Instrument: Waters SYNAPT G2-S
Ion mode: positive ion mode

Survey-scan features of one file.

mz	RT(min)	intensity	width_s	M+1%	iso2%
239.138	3.90	8.7e3	5	-	-
158.092	3.90	6.0e3	5	-	-
789.282	3.90	5.3e3	6	36	-
189.134	3.90	3.8e3	5	-	-
130.098	3.90	2.0e3	4	-	-
188.139	3.90	2.0e3	6	-	-
261.180	3.90	1.8e3	4	-	-
261.129	3.90	1.0e3	37	-	-
375.095	3.90	8.0e2	9	-	-
537.162	3.90	7.3e2	8	-	-
650.390	3.90	7.1e2	10	-	-
689.205	3.92	7.7e3	6	36	-
221.149	3.92	4.7e3	9	-	-
260.170	3.92	2.8e3	4	-	-
933.309	3.92	2.6e3	5	-	-
928.406	3.92	2.4e3	4	43	-
301.149	3.92	1.3e3	6	-	-
218.149	3.92	1.0e3	6	-	-
290.158	3.92	9.2e2	4	-	-
305.156	3.92	9.1e2	34	-	-
178.122	3.92	7.2e2	12	-	-
430.241	3.92	7.0e2	4	-	-
276.267	3.92	6.8e2	6	-	-
657.230	3.93	9.0e3	8	30	9
223.143	3.93	6.1e3	5	-	-
949.285	3.93	3.9e3	5	-	-
793.161	3.93	3.2e3	4	-	-
558.249	3.93	2.6e3	5	-	-
911.326	3.93	2.2e3	4	-	-
1021.323	3.93	1.5e3	9	-	-
272.196	3.93	1.1e3	6	-	-
457.300	3.93	8.0e2	14	-	-
1038.309	3.93	7.9e2	7	-	-
217.104	3.93	6.2e2	10	-	-
626.279	3.95	3.0e3	4	-	-
777.188	3.95	2.5e3	4	-	-
1013.664	3.95	7.3e2	9	-	-
239.147	3.95	6.1e2	11	-	-
744.444	3.95	5.7e2	4	-	-
233.149	3.97	3.8e3	7	-	-
809.397	3.97	1.1e3	11	-	-
289.211	3.97	1.0e3	5	-	-
1073.954	3.99	5.6e3	4	-	-
290.206	3.99	1.9e3	5	-	-
141.138	3.99	1.6e3	5	-	-
189.502	3.99	1.4e3	5	-	-
189.556	3.99	1.3e3	4	-	-
985.648	3.99	7.0e2	8	-	-
606.365	3.99	6.1e2	19	-	-
876.289	4.00	4.2e3	5	-	-
948.321	4.00	2.4e3	4	-	-
189.512	4.00	1.1e3	5	-	-
271.200	4.00	1.0e3	5	-	-
908.257	4.02	9.6e3	4	35	-
209.128	4.02	4.8e3	6	-	-
512.194	4.02	2.6e3	4	-	-
300.154	4.02	1.8e3	4	-	-
794.265	4.02	8.9e2	15	-	-
314.168	4.04	2.8e3	5	-	-
760.211	4.04	2.0e3	8	-	-
1035.727	4.04	1.7e3	4	-	-
189.571	4.04	1.4e3	6	-	-
133.086	4.04	6.8e2	18	-	-
344.298	4.04	6.7e2	9	-	-
202.179	4.04	6.6e2	12	-	-
663.447	4.04	6.2e2	10	-	-
484.272	4.05	5.8e3	5	-	-
373.242	4.05	3.9e3	5	-	-
241.234	4.05	7.7e2	8	-	-
867.231	4.08	3.9e3	5	-	-
743.659	4.08	1.8e3	5	-	-
307.159	4.08	1.6e3	7	-	-
196.877	4.08	1.4e3	180	-	-
756.311	4.08	1.3e3	6	-	-
564.354	4.08	1.1e3	64	-	-
415.251	4.08	6.4e2	14	-	-
600.465	4.08	5.8e2	6	-	-
161.128	4.10	2.6e3	5	-	-
428.283	4.10	2.0e3	4	-	-
179.128	4.12	6.5e3	7	20	-
228.169	4.12	3.2e3	7	-	-
340.221	4.12	2.6e3	7	-	-
318.212	4.12	1.9e3	4	-	-
298.175	4.12	1.5e3	4	-	-
183.148	4.12	1.2e3	9	-	-
324.157	4.12	1.0e3	4	-	-
713.213	4.12	9.6e2	7	-	-
749.524	4.12	7.4e2	14	-	-
388.251	4.13	1.0e3	84	-	-
230.157	4.13	7.7e2	6	-	-
172.951	4.13	5.9e2	13	-	-
657.229	4.17	9.1e3	23	31	-
347.140	4.17	6.1e3	4	-	-
130.122	4.17	5.9e3	6	-	-
158.117	4.17	4.7e3	5	-	-
163.107	4.17	4.4e3	4	-	-
307.148	4.17	3.3e3	4	-	-
287.206	4.17	1.7e3	5	-	-
713.321	4.17	1.4e3	8	-	-
290.205	4.19	6.8e3	4	-	-
337.169	4.19	3.7e3	4	38	-
276.190	4.19	2.5e3	5	-	-
114.091	4.19	1.6e3	7	-	-
238.154	4.19	9.5e2	5	-	-
1070.310	4.20	4.0e3	4	51	-
683.645	4.20	3.8e3	4	96	-
1054.333	4.20	2.0e3	3	45	-
1029.283	4.20	1.7e3	5	-	-
166.097	4.20	1.3e3	6	-	-
513.237	4.20	9.0e2	4	-	-
628.376	4.20	6.3e2	8	-	-
193.108	4.22	5.8e3	7	-	-
355.152	4.22	5.0e3	7	-	-
250.092	4.22	2.7e3	9	-	-
178.097	4.22	2.1e3	4	-	-
195.123	4.22	1.5e3	6	-	-
194.092	4.22	1.2e3	6	-	-
328.319	4.22	6.2e2	13	-	-
721.508	4.22	6.2e2	10	-	-
400.205	4.24	7.4e3	5	19	-
314.216	4.24	3.2e3	6	-	-
659.238	4.24	1.1e3	23	-	-
255.107	4.24	7.4e2	5	-	-
936.563	4.24	6.8e2	6	-	-
716.429	4.24	6.5e2	9	-	-
182.190	4.24	6.5e2	4	-	-
340.185	4.25	1.7e3	4	-	-
485.298	4.25	8.1e2	46	-	-
335.340	4.25	6.6e2	22	-	-
374.325	4.25	5.7e2	11	-	-
751.334	4.27	3.8e3	3	-	-
865.802	4.27	3.1e3	4	-	-
758.325	4.27	1.9e3	4	-	-
1013.662	4.27	1.0e3	37	-	-
588.205	4.27	8.6e2	14	-	-
413.262	4.27	7.6e2	44	-	-
447.133	4.27	6.9e2	8	-	-
206.151	4.29	5.8e3	8	29	-
865.601	4.29	3.0e3	4	-	-
411.292	4.29	2.0e3	6	-	-
448.237	4.29	1.6e3	4	-	-
352.220	4.29	9.7e2	6	-	-
312.361	4.29	8.0e2	31	-	-
722.499	4.31	1.1e3	26	-	-
780.241	4.31	6.0e2	10	-	-
1097.231	4.32	1.6e3	27	-	-
735.511	4.32	1.0e3	32	-	-
367.231	4.32	8.6e2	8	-	-
369.222	4.34	8.0e3	5	21	-
716.160	4.34	2.3e3	19	-	-
310.149	4.34	1.5e3	4	-	-
458.272	4.34	8.7e2	88	-	-
234.907	4.34	6.2e2	72	-	-
1191.333	4.36	2.2e3	6	-	-
411.230	4.36	1.8e3	4	-	-
707.479	4.36	1.2e3	18	-	-
441.295	4.36	8.6e2	57	-	-
228.169	4.37	3.8e3	7	-	-
246.180	4.37	2.8e3	6	-	-
721.497	4.37	1.7e3	22	-	-
355.230	4.37	1.5e3	8	-	-
266.152	4.37	9.6e2	8	-	-
625.283	4.37	7.6e2	19	-	-
329.216	4.39	2.2e3	6	-	-
445.236	4.39	1.3e3	7	-	-
608.381	4.39	6.9e2	64	-	-
353.217	4.42	2.2e3	8	-	-
204.170	4.42	1.2e3	14	-	-
731.265	4.42	1.2e3	17	-	-
251.174	4.42	1.2e3	65	-	-
819.367	4.42	8.9e2	5	-	-
913.465	4.42	8.0e2	9	-	-
316.283	4.42	7.1e2	13	-	-
585.285	4.44	8.2e2	85	-	-
446.132	4.45	2.2e3	51	-	-
344.297	4.45	7.1e2	51	-	-
447.253	4.47	1.9e3	13	-	-
857.560	4.47	7.9e2	12	-	-
857.465	4.49	1.1e3	9	-	-
830.247	4.49	1.1e3	8	-	-
694.416	4.49	9.5e2	42	-	-
693.464	4.49	7.5e2	18	-	-
952.517	4.49	6.6e2	10	-	-
359.369	4.49	4.7e2	7	-	-
830.451	4.51	1.0e3	5	-	-
459.272	4.51	7.7e2	19	-	-
830.550	4.51	7.6e2	5	-	-
473.132	4.51	7.0e2	32	-	-
158.951	4.51	5.3e2	10	-	-
457.269	4.52	2.7e3	162	-	-
1098.232	4.52	1.7e3	8	-	-
922.612	4.52	9.5e2	6	-	-
599.161	4.54	4.4e3	4	-	-
517.168	4.54	1.4e3	44	-	-
779.422	4.54	6.8e2	5	-	-
585.351	4.54	6.7e2	8	-	-
652.409	4.54	5.9e2	7	-	-
779.515	4.56	1.2e3	11	-	-
182.190	4.56	9.8e2	88	-	-
468.387	4.56	6.8e2	14	-	-
239.148	4.56	6.7e2	22	-	-
744.583	4.58	8.7e2	6	-	-
739.235	4.58	7.7e2	26	-	-
512.413	4.58	7.6e2	67	-	-
195.968	4.58	7.0e2	60	-	-
322.235	4.58	5.9e2	9	-	-
347.312	4.58	5.5e2	25	-	-
104.107	4.59	7.4e2	85	-	-
400.251	4.59	6.8e2	30	-	-
273.260	4.59	5.7e2	12	-	-
457.300	4.61	1.1e3	78	-	-
1118.331	4.63	1.3e3	16	-	-
734.128	4.63	1.2e3	9	-	-
769.236	4.63	1.2e3	10	-	-
157.170	4.63	6.5e2	5	-	-
822.333	4.63	6.4e2	6	-	-
939.954	4.64	8.8e2	4	-	-
760.456	4.64	7.1e2	36	-	-
767.265	4.64	6.5e2	12	-	-
845.855	4.64	6.4e2	4	-	-
189.172	4.64	5.5e2	4	-	-
634.448	4.64	4.9e2	17	-	-
326.208	4.64	4.6e2	12	-	-
846.060	4.66	1.2e3	9	-	-
721.494	4.66	9.5e2	8	-	-
769.144	4.66	8.3e2	10	-	-
241.234	4.66	7.9e2	33	-	-
846.258	4.66	7.5e2	6	-	-
312.251	4.66	7.5e2	59	-	-
846.157	4.66	6.9e2	11	-	-
180.904	4.66	6.8e2	56	-	-
389.251	4.66	4.7e2	17	-	-
212.851	4.68	1.4e3	198	-	-
177.127	4.68	5.6e2	13	-	-
349.327	4.68	5.3e2	16	-	-
705.297	4.70	5.5e2	7	-	-
203.052	4.70	4.6e2	9	-	-
822.324	4.71	8.7e2	23	-	-
379.135	4.71	8.1e2	51	-	-
845.962	4.71	7.4e2	10	-	-
224.127	4.71	6.6e2	71	-	-
669.306	4.71	5.1e2	11	-	-
590.419	4.71	4.5e2	10	-	-
318.278	4.73	1.2e3	212	-	-
261.191	4.73	1.0e3	6	-	-
628.378	4.73	1.0e3	30	-	-
120.011	4.73	6.8e2	46	-	-
261.129	4.76	1.5e3	21	-	-
738.234	4.76	1.4e3	19	-	-
275.206	4.76	1.1e3	5	-	-
320.072	4.76	7.4e2	36	-	-
301.288	4.76	7.0e2	15	-	-
151.116	4.76	6.7e2	11	-	-
780.244	4.76	6.3e2	9	-	-
351.097	4.76	5.7e2	15	-	-
584.352	4.76	5.7e2	14	-	-
468.387	4.76	5.4e2	9	-	-
980.585	4.76	4.5e2	7	-	-
497.233	4.78	1.2e3	131	-	-
585.353	4.78	6.3e2	14	-	-
236.927	4.78	5.6e2	5	-	-
319.088	4.79	7.7e2	35	-	-
489.313	4.79	5.5e2	9	-	-
332.305	4.79	5.4e2	11	-	-
577.366	4.79	4.6e2	14	-	-
320.293	4.81	1.3e3	217	-	-
519.175	4.81	1.1e3	38	-	-
499.149	4.81	1.1e3	51	-	-
672.408	4.81	7.6e2	13	-	-
344.226	4.81	7.1e2	29	-	-
447.135	4.81	6.4e2	13	-	-
269.185	4.81	5.5e2	24	-	-
307.244	4.81	4.8e2	8	-	-
716.431	4.83	7.4e2	25	-	-
738.443	4.83	6.2e2	24	-	-
471.284	4.83	6.1e2	14	-	-
382.082	4.83	4.1e2	6	-	-
794.258	4.83	4.0e2	11	-	-
296.064	4.84	3.4e3	26	-	-
437.312	4.84	1.4e3	26	-	-
583.195	4.84	1.2e3	14	-	-
388.252	4.84	1.0e3	56	-	-
1119.332	4.84	7.2e2	15	-	-
692.404	4.84	5.3e2	8	-	-
383.249	4.84	4.6e2	11	-	-
759.224	4.86	3.7e3	13	36	-
375.096	4.86	3.2e3	51	27	-
707.477	4.86	7.2e2	11	-	-
544.169	4.86	5.4e2	16	-	-
403.105	4.86	5.2e2	17	-	-
611.315	4.86	4.6e2	10	-	-
415.149	4.86	4.5e2	9	-	-
455.113	4.88	1.5e3	12	-	-
721.498	4.88	8.0e2	14	-	-
962.304	4.88	8.0e2	13	-	-
581.254	4.88	6.9e2	37	-	-
652.406	4.88	6.2e2	33	-	-
511.301	4.88	5.6e2	6	-	-
709.422	4.88	5.6e2	8	-	-
679.442	4.88	5.3e2	6	-	-
609.379	4.88	4.9e2	5	-	-
693.467	4.88	4.8e2	9	-	-
625.333	4.88	4.5e2	8	-	-
615.204	4.88	4.2e2	5	-	-
304.227	4.88	4.0e2	7	-	-
380.117	4.90	1.5e3	13	-	-
365.103	4.90	1.0e3	14	-	-
722.500	4.90	6.9e2	8	-	-
713.332	4.90	5.6e2	33	-	-
316.283	4.90	5.5e2	10	-	-
313.235	4.90	4.7e2	7	-	-
167.035	4.90	4.1e2	13	-	-
666.391	4.90	3.5e2	6	-	-
381.077	4.91	2.6e3	46	-	-
892.543	4.91	8.4e2	9	-	-
588.205	4.91	7.4e2	17	-	-
804.484	4.91	6.7e2	20	-	-
625.289	4.91	4.7e2	12	-	-
359.123	4.91	4.2e2	5	-	-
402.095	4.93	1.3e3	36	-	-
760.220	4.93	1.1e3	23	-	-
625.281	4.93	6.0e2	23	-	-
459.476	4.93	4.7e2	15	-	-
363.190	4.93	3.4e2	8	-	-
318.104	4.95	7.6e2	13	-	-
563.201	4.95	6.5e2	16	-	-
801.382	4.95	5.1e2	9	-	-
177.127	4.96	5.0e2	17	-	-
567.325	4.96	4.9e2	11	-	-
1138.335	4.98	8.3e2	10	-	-
393.207	4.98	6.2e2	15	-	-
716.428	4.98	5.7e2	9	-	-
648.373	4.98	5.3e2	6	-	-
475.151	4.98	5.3e2	26	-	-
732.541	4.98	4.5e2	8	-	-
259.281	4.98	4.5e2	12	-	-
269.232	5.00	6.7e2	23	-	-
696.433	5.00	6.0e2	37	-	-
604.350	5.00	4.6e2	10	-	-
558.417	5.00	4.4e2	7	-	-
326.208	5.00	3.9e2	4	-	-
410.284	5.02	8.5e2	45	-	-
672.404	5.02	7.9e2	29	-	-
739.236	5.02	5.8e2	13	-	-
147.091	5.02	5.3e2	36	-	-
780.252	5.02	5.2e2	13	-	-
913.464	5.02	4.8e2	8	-	-
694.920	5.02	4.5e2	9	-	-
430.241	5.03	6.9e2	32	-	-
157.169	5.03	5.7e2	7	-	-
415.250	5.03	5.1e2	20	-	-
717.359	5.05	5.1e2	12	-	-
869.437	5.05	4.0e2	17	-	-
533.342	5.07	6.3e2	7	-	-
322.236	5.07	4.5e2	40	-	-
236.927	5.07	4.4e2	12	-	-
213.240	5.10	4.4e2	15	-	-
347.313	5.11	7.6e2	38	-	-
301.289	5.11	5.6e2	9	-	-
577.361	5.11	4.3e2	10	-	-
695.425	5.11	4.1e2	10	-	-
871.471	5.13	1.7e3	9	37	-
871.870	5.13	1.6e3	8	-	-
1089.585	5.13	9.9e2	12	-	-
541.259	5.13	9.6e2	106	-	-
1089.339	5.13	9.5e2	5	100	-
1098.576	5.13	7.4e2	7	91	-
871.269	5.13	6.6e2	8	-	-
871.669	5.15	2.1e3	7	-	-
151.116	5.15	6.5e2	8	-	-
234.181	5.15	3.9e2	7	-	-
365.155	5.16	1.7e3	90	-	-
872.073	5.16	1.4e3	7	-	-
117.102	5.18	2.5e3	17	-	-
170.165	5.18	8.6e2	16	-	-
872.271	5.18	6.6e2	7	-	-
485.301	5.18	6.1e2	19	-	-
158.951	5.18	6.0e2	48	-	-
374.325	5.18	5.6e2	15	-	-
879.262	5.18	5.6e2	4	-	-
172.952	5.18	5.5e2	37	-	-
349.327	5.18	5.4e2	18	-	-
724.218	5.18	4.7e2	6	-	-
585.354	5.18	4.6e2	17	-	-
100.076	5.20	5.7e3	17	8	-
415.253	5.20	5.7e2	8	-	-
256.889	5.20	4.2e2	31	-	-
219.186	5.25	4.9e2	17	-	-
441.296	5.25	4.5e2	8	-	-
487.280	5.25	4.2e2	9	-	-
275.206	5.27	7.1e2	12	-	-
562.339	5.28	5.4e2	22	-	-
1117.332	5.28	5.2e2	12	-	-
892.533	5.28	4.0e2	7	-	-
628.379	5.30	9.6e2	62	-	-
413.263	5.30	4.7e2	19	-	-
320.072	5.30	4.6e2	8	-	-
767.266	5.30	3.9e2	13	-	-
305.155	5.32	1.1e3	150	-	-
177.128	5.32	7.6e2	12	-	-
